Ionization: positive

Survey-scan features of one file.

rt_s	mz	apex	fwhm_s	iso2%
733	440.353	1.2e2	44	-
734	153.952	4.3e1	3	-
734	410.340	6.7e1	27	-
734	542.422	4.7e1	21	-
734	485.377	4.4e1	12	-
735	401.277	4.1e1	7	-
736	528.405	1.1e2	48	-
736	572.433	8.3e1	15	-
737	572.426	7.5e1	7	-
737	335.275	7.1e1	23	-
737	498.388	5.7e1	8	-
737	512.402	3.5e1	6	-
738	423.323	3.9e1	14	-
739	379.298	6.0e1	12	-
739	139.987	7.1e1	64	-
739	396.326	6.8e1	11	-
739	143.958	3.2e1	14	-
740	380.323	4.3e1	22	-
740	441.354	3.4e1	5	-
740	182.963	4.8e1	11	-
741	498.394	4.9e1	10	-
741	366.317	4.6e1	10	-
741	445.308	3.2e1	5	-
743	379.302	5.8e1	6	-
743	542.414	3.8e1	4	-
744	512.412	3.6e1	5	-
745	121.958	3.5e1	32	-
746	279.157	3.9e1	11	-
748	153.951	3.9e1	13	-
748	140.996	4.0e1	12	-
750	440.353	6.5e1	17	-
751	103.505	4.4e1	109	-
752	182.965	6.3e1	4	-
753	468.381	3.7e1	10	-
755	140.992	4.3e1	10	-
755	112.516	3.9e1	46	-
756	335.276	3.3e1	6	-
757	572.430	3.8e1	11	-
757	556.432	3.9e1	18	-
758	141.956	4.5e1	15	-
760	454.369	4.3e1	13	-
761	396.338	3.5e1	6	-
761	104.504	4.3e1	53	-
762	484.375	6.2e1	8	-
763	484.384	6.1e1	4	-
763	151.950	5.2e1	44	-
764	556.439	4.7e1	8	-
765	335.274	3.3e1	8	-
767	154.972	4.0e1	4	-
767	141.958	4.0e1	5	-
767	396.328	3.9e1	9	-
768	184.984	6.5e1	39	-
768	572.431	3.6e1	17	-
769	158.962	6.9e1	40	-
769	149.022	1.3e2	36	-
771	205.084	3.5e1	19	-
772	410.346	4.5e1	13	-
772	498.397	3.2e1	6	-
773	468.384	5.6e1	21	-
773	454.364	3.9e1	7	-
774	556.429	4.1e1	24	-
775	424.354	3.8e1	8	-
775	528.402	5.6e1	19	-
775	512.405	5.0e1	17	-
776	113.014	3.5e1	20	-
777	141.983	3.9e1	30	-
777	154.976	3.6e1	4	-
778	182.961	7.1e1	21	-
778	143.957	4.5e1	4	-
778	149.021	4.5e1	25	-
779	484.377	6.1e1	5	-
780	151.953	4.4e1	5	-
780	157.999	6.5e1	12	-
780	410.350	5.1e1	12	-
781	184.984	7.7e1	13	-
781	130.007	4.1e1	8	-
781	396.338	5.2e1	19	-
782	151.948	4.9e1	3	-
783	113.964	3.6e1	17	-
783	153.950	5.3e1	49	-
784	130.007	3.3e1	23	-
785	570.449	4.3e1	12	-
785	366.318	3.7e1	9	-
786	182.957	5.9e1	3	-
788	526.413	3.4e1	3	-
788	572.436	3.3e1	5	-
789	158.001	6.2e1	24	-
789	484.381	5.9e1	6	-
790	396.345	3.9e1	4	-
790	335.269	3.3e1	5	-
790	141.954	3.7e1	9	-
791	440.350	4.9e1	4	-
791	498.396	3.7e1	18	-
792	512.403	5.0e1	12	-
792	526.420	3.4e1	3	-
792	141.983	5.3e1	8	-
794	102.506	7.4e1	244	-
795	151.950	5.0e1	14	-
795	103.505	4.7e1	107	-
795	570.442	4.3e1	6	-
